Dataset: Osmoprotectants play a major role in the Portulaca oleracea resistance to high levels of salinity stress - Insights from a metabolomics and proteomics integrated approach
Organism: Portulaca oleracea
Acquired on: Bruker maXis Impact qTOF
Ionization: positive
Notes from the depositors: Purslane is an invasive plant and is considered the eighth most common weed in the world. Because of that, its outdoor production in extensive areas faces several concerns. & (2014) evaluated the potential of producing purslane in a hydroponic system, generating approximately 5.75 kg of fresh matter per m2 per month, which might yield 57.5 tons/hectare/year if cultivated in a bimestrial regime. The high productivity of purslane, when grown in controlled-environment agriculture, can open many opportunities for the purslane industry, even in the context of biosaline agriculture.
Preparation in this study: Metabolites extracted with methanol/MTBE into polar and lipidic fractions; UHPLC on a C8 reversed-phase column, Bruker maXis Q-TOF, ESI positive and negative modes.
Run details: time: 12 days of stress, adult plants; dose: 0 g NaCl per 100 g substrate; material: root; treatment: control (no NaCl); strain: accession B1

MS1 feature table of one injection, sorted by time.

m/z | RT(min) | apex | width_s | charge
296.3 | 1.23 | 9.0e2 | 3 | -
838.6 | 1.23 | 8.3e2 | 8 | -
314.0 | 1.23 | 8.2e2 | 6 | -
496.4 | 1.23 | 1.3e3 | 4 | -
679.4 | 1.23 | 8.6e2 | 3 | -
323.1 | 1.24 | 2.3e3 | 4 | -
695.4 | 1.25 | 1.3e3 | 2 | -
440.9 | 1.25 | 9.9e2 | 11 | -
301.1 | 1.26 | 1.9e3 | 4 | -
674.5 | 1.26 | 1.2e3 | 3 | 1
681.5 | 1.26 | 8.4e2 | 3 | -
923.0 | 1.28 | 1.6e3 | 9 | -
520.3 | 1.28 | 1.5e3 | 7 | 1
317.1 | 1.28 | 9.2e2 | 5 | -
295.3 | 1.29 | 1.4e3 | 7 | -
373.9 | 1.29 | 8.6e2 | 9 | -
315.2 | 1.30 | 1.3e3 | 10 | -
331.2 | 1.30 | 1.2e3 | 5 | -
486.3 | 1.30 | 1.1e3 | 20 | -
327.1 | 1.31 | 1.7e3 | 7 | -
438.4 | 1.32 | 8.1e2 | 24 | -
336.3 | 1.33 | 1.2e3 | 4 | -
377.3 | 1.33 | 1.0e3 | 10 | -
301.1 | 1.33 | 2.2e3 | 5 | -
327.2 | 1.33 | 1.5e3 | 8 | -
376.3 | 1.34 | 1.3e3 | 4 | -
299.3 | 1.34 | 9.4e2 | 6 | -
339.3 | 1.35 | 1.2e3 | 18 | -
297.2 | 1.35 | 9.7e2 | 25 | -
331.9 | 1.36 | 9.8e2 | 16 | -
720.2 | 1.36 | 9.8e2 | 7 | -
955.2 | 1.36 | 8.8e2 | 10 | -
371.3 | 1.37 | 2.2e3 | 3 | -
362.9 | 1.37 | 1.5e3 | 17 | -
587.4 | 1.37 | 1.1e3 | 68 | -
305.2 | 1.37 | 9.3e2 | 6 | -
307.2 | 1.39 | 2.2e3 | 17 | -
1522.0 | 1.39 | 1.9e3 | 4 | -
295.3 | 1.39 | 1.4e3 | 2 | -
471.8 | 1.39 | 1.2e3 | 6 | -
923.0 | 1.40 | 1.6e3 | 24 | -
353.3 | 1.42 | 1.1e3 | 10 | -
352.3 | 1.42 | 1.0e3 | 3 | -
424.3 | 1.42 | 1.0e3 | 8 | -
492.9 | 1.42 | 8.8e2 | 6 | -
299.9 | 1.43 | 9.5e2 | 40 | -
468.4 | 1.43 | 8.7e2 | 17 | -
327.2 | 1.43 | 1.8e3 | 3 | -
461.4 | 1.43 | 8.9e2 | 13 | -
301.1 | 1.44 | 1.9e3 | 5 | -
329.2 | 1.45 | 2.3e3 | 25 | -
600.4 | 1.45 | 1.4e3 | 5 | -
601.4 | 1.45 | 1.3e3 | 6 | -
372.3 | 1.45 | 1.0e3 | 15 | -
700.8 | 1.45 | 9.4e2 | 4 | -
406.3 | 1.45 | 9.2e2 | 21 | -
377.3 | 1.46 | 9.8e2 | 5 | -
836.3 | 1.46 | 8.9e2 | 9 | -
397.3 | 1.46 | 8.2e2 | 8 | -
310.9 | 1.47 | 1.7e3 | 21 | -
512.4 | 1.47 | 8.3e2 | 11 | -
371.3 | 1.48 | 2.3e3 | 4 | -
301.1 | 1.48 | 2.0e3 | 2 | -
614.5 | 1.48 | 1.1e3 | 4 | -
483.4 | 1.48 | 1.0e3 | 4 | -
510.4 | 1.49 | 1.4e3 | 8 | 1
838.6 | 1.49 | 8.6e2 | 5 | -
327.2 | 1.50 | 1.5e3 | 3 | -
295.3 | 1.51 | 1.4e3 | 3 | -
301.1 | 1.52 | 1.8e3 | 5 | -
339.3 | 1.52 | 1.1e3 | 10 | -
307.2 | 1.53 | 2.3e3 | 7 | -
506.9 | 1.53 | 9.2e2 | 3 | -
662.1 | 1.53 | 8.9e2 | 4 | -
295.3 | 1.53 | 1.4e3 | 2 | -
526.4 | 1.53 | 1.1e3 | 19 | -
604.5 | 1.53 | 9.1e2 | 8 | -
306.1 | 1.54 | 1.3e3 | 23 | -
438.4 | 1.55 | 1.2e3 | 29 | -
371.3 | 1.57 | 2.4e3 | 4 | -
362.9 | 1.57 | 1.4e3 | 8 | -
313.2 | 1.57 | 8.4e2 | 2 | -
331.3 | 1.58 | 9.8e2 | 3 | -
377.3 | 1.58 | 9.4e2 | 9 | -
604.8 | 1.58 | 8.4e2 | 12 | -
518.4 | 1.58 | 8.2e2 | 3 | -
482.4 | 1.58 | 1.5e3 | 86 | -
369.2 | 1.58 | 1.0e3 | 5 | -
372.9 | 1.58 | 9.4e2 | 22 | -
315.2 | 1.58 | 8.8e2 | 12 | -
574.5 | 1.59 | 1.9e3 | 5 | 1
378.9 | 1.59 | 9.2e2 | 39 | -
868.1 | 1.59 | 8.7e2 | 3 | -
320.2 | 1.62 | 1.7e3 | 4 | -
354.3 | 1.62 | 1.0e3 | 18 | -
362.9 | 1.63 | 1.5e3 | 4 | -
708.5 | 1.63 | 8.5e2 | 8 | -
379.3 | 1.63 | 1.4e3 | 4 | -
299.2 | 1.63 | 1.1e3 | 14 | -
360.3 | 1.63 | 9.1e2 | 24 | -
